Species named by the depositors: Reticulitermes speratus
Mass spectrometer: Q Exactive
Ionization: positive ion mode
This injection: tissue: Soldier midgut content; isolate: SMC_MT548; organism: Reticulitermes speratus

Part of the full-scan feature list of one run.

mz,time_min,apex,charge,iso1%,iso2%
309.9483,20.86,3.6e4,-,-,-
491.4571,20.89,7.0e4,-,-,-
343.2843,20.89,3.2e4,-,-,-
304.1866,20.89,3.1e4,-,-,-
346.9844,20.89,2.5e4,-,-,-
338.0089,20.92,2.4e4,-,-,-
234.9465,20.92,2.3e4,-,-,-
378.9779,20.92,2.3e4,-,-,-
304.1913,21.00,3.1e4,-,-,-
356.0757,21.00,3.1e4,-,-,-
262.0691,21.00,2.4e4,-,-,-
463.4258,21.05,4.2e4,-,-,-
300.0242,21.05,2.7e4,-,-,-
334.3104,21.08,1.1e5,1,33,-
348.9220,21.08,2.7e4,-,-,-
304.2299,21.11,6.4e4,-,-,-
375.0066,21.11,2.6e4,-,-,-
555.3540,21.14,4.0e4,-,-,-
676.2981,21.14,3.1e4,-,-,-
335.9714,21.14,2.5e4,-,-,-
606.3143,21.20,8.8e4,-,-,-
622.2884,21.20,6.1e4,1,61,-
421.3314,21.20,5.8e4,-,-,-
646.3035,21.20,3.8e4,-,-,-
512.3312,21.20,3.7e4,-,-,-
331.9737,21.20,2.9e4,-,-,-
323.9572,21.20,2.8e4,-,-,-
304.3034,21.20,2.8e4,-,-,-
684.2590,21.20,2.7e4,-,-,-
556.3386,21.20,2.6e4,-,-,-
238.0947,21.20,2.5e4,-,-,-
828.5166,21.24,3.1e4,-,-,-
576.3665,21.24,3.1e4,-,-,-
223.0637,21.24,2.3e4,-,-,-
304.2663,21.27,5.8e4,-,-,-
315.1414,21.27,3.2e4,-,-,-
338.9072,21.27,2.4e4,-,-,-
332.9594,21.29,2.5e4,-,-,-
522.3559,21.31,2.9e4,-,-,-
653.4154,21.34,3.2e4,-,-,-
392.9939,21.34,3.1e4,-,-,-
612.5049,21.34,2.4e4,-,-,-
329.1207,21.37,6.4e4,-,-,-
681.2533,21.37,3.2e4,-,-,-
323.9316,21.37,2.7e4,-,-,-
320.2068,21.37,2.4e4,-,-,-
263.2369,21.37,2.4e4,-,-,-
334.3103,21.40,9.6e4,-,-,-
349.9972,21.40,3.1e4,-,-,-
436.3421,21.40,2.6e4,-,-,-
447.3262,21.44,1.1e5,1,26,-
490.3322,21.44,9.2e4,1,46,-
395.2202,21.44,3.7e4,-,-,-
452.2693,21.44,3.6e4,-,-,-
428.2949,21.44,2.8e4,-,-,-
228.9787,21.44,2.5e4,-,-,-
480.2342,21.44,2.5e4,-,-,-
274.2739,21.44,2.4e4,-,-,-
371.3157,21.47,2.3e4,-,-,-
503.3733,21.50,4.3e4,-,-,-
658.4060,21.50,3.0e4,-,-,-
292.0282,21.53,3.0e4,-,-,-
304.2665,21.56,5.4e4,-,-,-
251.1852,21.56,2.6e4,-,-,-
433.2141,21.56,2.3e4,-,-,-
304.3046,21.58,3.1e4,-,-,-
304.1887,21.58,2.8e4,-,-,-
658.5101,21.58,2.7e4,-,-,-
227.0703,21.63,7.6e4,1,12,-
488.4313,21.63,3.2e4,-,-,-
310.9775,21.66,2.4e4,-,-,-
265.1381,21.69,4.8e4,-,-,-
492.3451,21.69,4.1e4,-,-,-
395.2767,21.69,2.8e4,-,-,-
624.2369,21.69,2.4e4,-,-,-
304.1933,21.72,3.2e4,-,-,-
417.3362,21.72,2.6e4,-,-,-
256.2634,21.72,2.4e4,-,-,-
334.3103,21.75,4.9e4,-,-,-
285.9690,21.75,3.0e4,-,-,-
339.9038,21.75,2.6e4,-,-,-
296.9925,21.75,2.4e4,-,-,-
296.9707,21.75,2.3e4,-,-,-
291.9904,21.78,3.0e4,-,-,-
513.8421,21.78,2.6e4,-,-,-
251.0370,21.80,3.1e4,-,-,-
314.9435,21.80,2.4e4,-,-,-
334.9596,21.80,2.3e4,-,-,-
272.0106,21.83,2.8e4,-,-,-
468.8052,21.83,2.7e4,-,-,-
372.8834,21.85,3.2e4,-,-,-
505.3893,21.88,2.9e4,-,-,-
458.3842,21.88,2.7e4,-,-,-
343.3026,21.90,2.3e4,-,-,-
238.0151,21.93,7.0e4,-,-,-
348.9218,21.93,2.3e4,-,-,-
702.5364,21.95,2.6e4,-,-,-
572.3323,21.98,5.1e4,-,-,-
784.4905,21.98,2.6e4,-,-,-
555.3534,21.98,2.5e4,-,-,-
297.0824,22.06,2.4e4,-,-,-
335.9716,22.09,2.5e4,-,-,-
327.3368,22.14,6.1e4,-,-,-
323.9571,22.14,2.7e4,-,-,-
386.2537,22.14,2.5e4,-,-,-
304.2628,22.16,3.4e4,-,-,-
437.2588,22.19,1.0e5,-,-,-
473.3419,22.19,7.6e4,-,-,-
304.2300,22.19,7.0e4,-,-,-
396.2323,22.19,4.0e4,-,-,-
264.9760,22.19,3.2e4,-,-,-
285.1540,22.19,2.6e4,-,-,-
395.2768,22.24,3.1e4,-,-,-
378.2097,22.24,2.8e4,-,-,-
245.9451,22.27,2.7e4,-,-,-
380.2092,22.27,2.5e4,-,-,-
794.3242,22.30,2.7e4,-,-,-
279.2317,22.30,2.6e4,-,-,-
494.2499,22.33,5.8e4,-,-,-
225.1023,22.33,4.3e4,-,-,-
401.7637,22.33,4.2e4,-,-,-
377.0187,22.33,3.3e4,-,-,-
249.1848,22.33,2.7e4,-,-,-
252.8821,22.33,2.6e4,-,-,-
969.3216,22.36,9.6e4,1,51,-
904.8716,22.36,9.4e4,-,-,-
916.4111,22.36,6.2e4,-,-,-
907.8522,22.36,6.1e4,-,-,-
423.7768,22.36,6.1e4,-,-,-
453.2063,22.36,5.9e4,-,-,-
331.9736,22.36,5.1e4,-,-,-
357.2359,22.36,4.2e4,-,-,-
676.2983,22.36,4.0e4,-,-,-
1037.3085,22.36,3.3e4,-,-,-
243.0429,22.36,3.0e4,-,-,-
238.9071,22.36,2.8e4,-,-,-
303.2168,22.36,2.6e4,-,-,-
379.7506,22.36,2.6e4,-,-,-
309.0555,22.36,2.4e4,-,-,-
332.0682,22.39,4.0e4,-,-,-
975.3385,22.39,3.8e4,-,-,-
318.2275,22.39,2.6e4,-,-,-
446.2913,22.42,6.2e4,-,-,-
304.2666,22.42,5.9e4,-,-,-
255.2318,22.42,2.8e4,-,-,-
615.4552,22.45,3.4e4,-,-,-
438.3790,22.48,3.3e4,-,-,-
270.2792,22.51,2.7e4,-,-,-
345.1311,22.55,2.5e4,-,-,-
335.2221,22.55,2.5e4,-,-,-
294.8670,22.58,2.9e4,-,-,-
223.1692,22.58,2.5e4,-,-,-
434.8530,22.58,2.4e4,-,-,-
365.8665,22.58,2.3e4,-,-,-
343.3027,22.61,2.8e4,-,-,-
320.2067,22.61,2.3e4,-,-,-
260.1537,22.63,2.7e4,-,-,-
746.5615,22.63,2.5e4,-,-,-
330.9770,22.65,3.2e4,-,-,-
311.1103,22.65,2.6e4,-,-,-
220.9346,22.67,9.1e4,-,-,-
593.4425,22.67,3.8e4,-,-,-
386.2538,22.67,3.3e4,-,-,-
394.2936,22.70,2.6e4,-,-,-
338.0090,22.73,3.3e4,-,-,-
282.9047,22.73,2.4e4,-,-,-
375.3258,22.76,4.7e4,-,-,-
565.3625,22.76,3.2e4,-,-,-
327.9041,22.76,2.9e4,-,-,-
262.1651,22.76,2.8e4,-,-,-
239.1430,22.76,2.5e4,-,-,-
441.8878,22.76,2.4e4,-,-,-
312.9429,22.76,2.4e4,-,-,-
392.3520,22.79,7.6e4,-,-,-
401.2620,22.79,7.1e4,-,-,-
454.2929,22.79,5.0e4,-,-,-
571.4291,22.79,4.7e4,-,-,-
254.8811,22.79,2.9e4,-,-,-
323.9570,22.79,2.7e4,-,-,-
339.9979,22.79,2.6e4,-,-,-
345.9396,22.79,2.4e4,-,-,-
430.9851,22.82,2.7e4,-,-,-
306.8943,22.82,2.6e4,-,-,-
326.2950,22.82,2.4e4,-,-,-
338.9078,22.82,2.4e4,-,-,-
480.2344,22.82,2.3e4,-,-,-
234.9464,22.82,2.3e4,-,-,-
368.4250,22.86,8.6e4,-,-,-
310.3102,22.86,4.3e4,-,-,-
570.4577,22.86,4.0e4,-,-,-
422.3265,22.86,2.4e4,-,-,-
251.0468,22.86,2.3e4,-,-,-
468.3042,22.89,9.5e4,-,-,-
784.4895,22.89,3.4e4,-,-,-
541.2692,22.93,5.7e4,-,-,-
415.2726,22.93,3.3e4,-,-,-
251.1278,22.93,3.1e4,-,-,-
513.8422,22.93,2.3e4,-,-,-
333.9744,22.93,2.3e4,-,-,-
304.2713,22.93,2.3e4,-,-,-
653.4150,22.95,3.7e4,-,-,-
464.4100,22.95,3.6e4,-,-,-
359.9469,22.95,2.5e4,-,-,-
549.4162,22.98,4.9e4,2,68,-
341.9046,22.98,2.7e4,-,-,-
378.9779,22.98,2.6e4,-,-,-
292.0282,22.98,2.5e4,-,-,-
401.7637,23.01,2.7e4,-,-,-
512.3310,23.04,3.5e4,-,-,-
573.4715,23.04,3.3e4,-,-,-
256.2634,23.04,2.3e4,-,-,-
551.4899,23.07,7.9e4,1,38,-
291.9905,23.07,2.7e4,-,-,-
674.4834,23.12,2.7e4,-,-,-
272.9973,23.12,2.3e4,-,-,-
527.4033,23.15,3.2e4,2,80,-
794.3248,23.15,2.6e4,-,-,-
319.2994,23.19,1.1e5,-,-,-
374.2817,23.19,7.4e4,-,-,-
353.3526,23.19,6.0e4,-,-,-
386.2536,23.19,2.5e4,-,-,-
491.4571,23.21,1.0e5,1,46,-
304.2663,23.23,5.8e4,-,-,-
605.4865,23.23,5.3e4,-,-,-
256.2271,23.27,4.3e4,-,-,-
622.4446,23.27,4.3e4,-,-,-
505.8919,23.27,2.5e4,-,-,-
334.9594,23.27,2.5e4,-,-,-
331.9738,23.27,2.4e4,-,-,-
409.2716,23.30,3.8e4,-,-,-
425.9143,23.30,3.1e4,-,-,-
380.9483,23.30,2.4e4,-,-,-
287.0891,23.30,2.4e4,-,-,-
395.2767,23.30,2.4e4,-,-,-
359.9937,23.33,4.5e4,-,-,-
293.9614,23.33,2.3e4,-,-,-
505.3899,23.36,3.4e4,-,-,-
387.9522,23.38,2.4e4,-,-,-
550.2174,23.38,2.3e4,-,-,-
388.2544,23.38,2.3e4,-,-,-
304.3061,23.41,2.9e4,-,-,-
260.1535,23.41,2.6e4,-,-,-
430.9852,23.44,2.9e4,-,-,-
512.3308,23.49,2.8e4,-,-,-
240.9302,23.51,3.0e4,-,-,-
555.3535,23.51,2.8e4,-,-,-
348.9218,23.51,2.6e4,-,-,-
483.3767,23.54,3.4e4,-,-,-
346.9844,23.54,2.5e4,-,-,-
356.9092,23.59,2.6e4,-,-,-
273.0946,23.59,2.6e4,-,-,-
432.2805,23.59,2.5e4,-,-,-
239.0083,23.59,2.4e4,-,-,-
241.2037,23.62,2.8e4,-,-,-
295.1490,23.64,2.6e4,-,-,-
960.5951,23.72,3.0e4,-,-,-
461.3634,23.72,2.4e4,-,-,-
513.8425,23.75,2.6e4,-,-,-
624.2366,23.79,2.4e4,-,-,-
349.9973,23.81,3.2e4,-,-,-
394.3528,23.81,2.5e4,-,-,-
688.4998,23.83,6.3e4,1,40,-
379.7504,23.83,2.8e4,-,-,-
336.3260,23.86,1.2e5,1,27,-
304.2658,23.86,5.8e4,-,-,-
860.6666,23.89,3.5e4,-,-,-
327.9042,23.89,2.8e4,-,-,-
262.1652,23.94,2.5e4,-,-,-
526.4317,23.97,3.4e4,-,-,-
702.5370,24.03,3.2e4,-,-,-
784.4904,24.03,2.7e4,-,-,-
794.3243,24.05,2.6e4,-,-,-
355.2843,24.05,2.3e4,-,-,-
324.3260,24.08,6.8e4,-,-,-
816.6414,24.08,5.4e4,1,61,-
441.8883,24.08,2.8e4,-,-,-
343.3027,24.08,2.3e4,-,-,-
343.2842,24.10,3.0e4,-,-,-
660.2742,24.10,2.6e4,-,-,-
477.4416,24.15,8.4e4,-,-,-
285.9690,24.15,3.6e4,-,-,-
339.9979,24.15,2.3e4,-,-,-
273.1848,24.18,3.0e4,-,-,-
318.2276,24.18,2.4e4,-,-,-
311.9456,24.20,2.4e4,-,-,-
550.2174,24.23,2.8e4,-,-,-
403.0013,24.23,2.5e4,-,-,-
446.2913,24.26,5.8e4,-,-,-
340.3939,24.26,5.1e4,-,-,-
286.9267,24.26,3.1e4,-,-,-
582.4154,24.26,2.9e4,-,-,-
304.2627,24.29,5.3e4,-,-,-
832.2405,24.29,2.8e4,-,-,-
254.2115,24.29,2.6e4,-,-,-
386.2536,24.29,2.4e4,-,-,-
772.6151,24.33,5.0e4,1,70,-
256.2271,24.35,3.9e4,-,-,-
262.0691,24.43,2.4e4,-,-,-
794.3247,24.43,2.4e4,-,-,-
784.4903,24.46,2.8e4,-,-,-
950.6376,24.49,5.1e4,1,77,-
304.3059,24.49,3.2e4,-,-,-
304.1872,24.49,3.1e4,-,-,-
332.9595,24.49,3.0e4,-,-,-
971.5652,24.49,2.9e4,-,-,-
512.3306,24.49,2.6e4,-,-,-
271.1440,24.49,2.4e4,-,-,-
295.1494,24.49,2.3e4,-,-,-
405.2997,24.51,5.0e4,-,-,-
322.8682,24.51,3.0e4,-,-,-
304.1762,24.57,3.7e4,-,-,-
828.5163,24.57,2.8e4,-,-,-
489.3941,24.59,5.1e4,-,-,-
728.5882,24.59,4.6e4,1,62,-
346.9748,24.59,2.3e4,-,-,-
547.4236,24.62,1.0e5,1,35,-
761.2202,24.62,2.6e4,-,-,-
554.5259,24.62,2.4e4,-,-,-
304.2299,24.66,6.9e4,-,-,-
552.4738,24.66,3.3e4,-,-,-
385.3676,24.66,3.2e4,-,-,-
401.7639,24.66,2.9e4,-,-,-
281.1000,24.69,2.3e4,-,-,-
519.4887,24.72,6.0e4,-,-,-
450.3942,24.72,5.7e4,-,-,-
724.5357,24.72,3.8e4,-,-,-
590.3818,24.72,3.6e4,-,-,-
303.2169,24.72,2.3e4,-,-,-
306.8942,24.74,2.7e4,-,-,-
326.9845,24.74,2.6e4,-,-,-
624.2359,24.74,2.5e4,-,-,-
702.5370,24.77,3.2e4,-,-,-
685.5661,24.77,2.8e4,-,-,-
304.3011,24.77,2.7e4,-,-,-
515.1792,24.77,2.4e4,-,-,-
331.9738,24.80,2.3e4,-,-,-
917.5718,24.82,2.7e4,-,-,-
684.5625,24.85,4.8e4,-,-,-
312.9426,24.85,2.3e4,-,-,-
492.4414,24.88,7.2e4,1,45,-
606.4702,24.88,3.2e4,-,-,-
337.1965,24.88,2.6e4,-,-,-
270.2791,24.90,2.5e4,-,-,-
367.3571,24.93,2.6e4,-,-,-
328.0113,24.93,2.6e4,-,-,-
254.8811,24.93,2.4e4,-,-,-
730.4661,24.96,6.4e4,-,-,-
794.3247,24.96,3.1e4,-,-,-
400.3784,25.00,5.7e4,1,30,-
713.4391,25.00,4.3e4,-,-,-
246.1700,25.00,2.4e4,-,-,-
336.3261,25.02,4.0e4,-,-,-
395.2766,25.02,3.2e4,-,-,-
340.0632,25.02,2.3e4,-,-,-
371.1676,25.02,2.3e4,-,-,-
383.3519,25.05,7.4e4,-,-,-
309.0554,25.05,2.4e4,-,-,-
640.5364,25.08,4.1e4,1,56,-
666.3690,25.08,3.8e4,-,-,-
251.1493,25.08,3.1e4,-,-,-
323.9316,25.08,2.9e4,-,-,-
433.2146,25.08,2.6e4,-,-,-
335.2218,25.08,2.5e4,-,-,-
643.2926,25.11,7.6e4,-,-,-
681.3686,25.11,5.0e4,-,-,-
338.0089,25.11,2.7e4,-,-,-
565.3626,25.11,2.6e4,-,-,-
676.2979,25.13,3.2e4,-,-,-
330.0083,25.13,2.7e4,-,-,-
505.4731,25.16,4.3e4,-,-,-
304.3066,25.16,4.2e4,-,-,-
438.3790,25.16,3.0e4,-,-,-
293.8840,25.16,2.6e4,-,-,-
441.8883,25.16,2.3e4,-,-,-
323.9571,25.22,2.7e4,-,-,-
429.3724,25.27,3.0e4,-,-,-
326.9964,25.27,2.4e4,-,-,-
343.1733,25.30,4.7e4,-,-,-
497.3395,25.30,3.0e4,-,-,-
304.1871,25.30,2.7e4,-,-,-
476.4101,25.33,7.1e4,-,-,-
459.3834,25.33,5.6e4,-,-,-
596.5098,25.33,4.2e4,1,51,-
477.4419,25.38,4.4e4,-,-,-
832.2414,25.38,2.7e4,-,-,-
366.8662,25.40,2.9e4,-,-,-
873.5465,25.40,2.8e4,-,-,-
401.7637,25.40,2.3e4,-,-,-
474.1357,25.43,3.9e4,-,-,-
555.3540,25.43,3.1e4,-,-,-
342.9624,25.43,3.0e4,-,-,-
350.3416,25.45,4.8e4,-,-,-
710.4554,25.51,5.7e4,1,38,-
355.1054,25.58,4.5e4,-,-,-
294.8671,25.58,2.4e4,-,-,-
266.9380,25.61,3.2e4,-,-,-
385.2197,25.64,3.1e4,-,-,-
517.4297,25.64,2.7e4,-,-,-
272.0107,25.64,2.6e4,-,-,-
515.1788,25.64,2.4e4,-,-,-
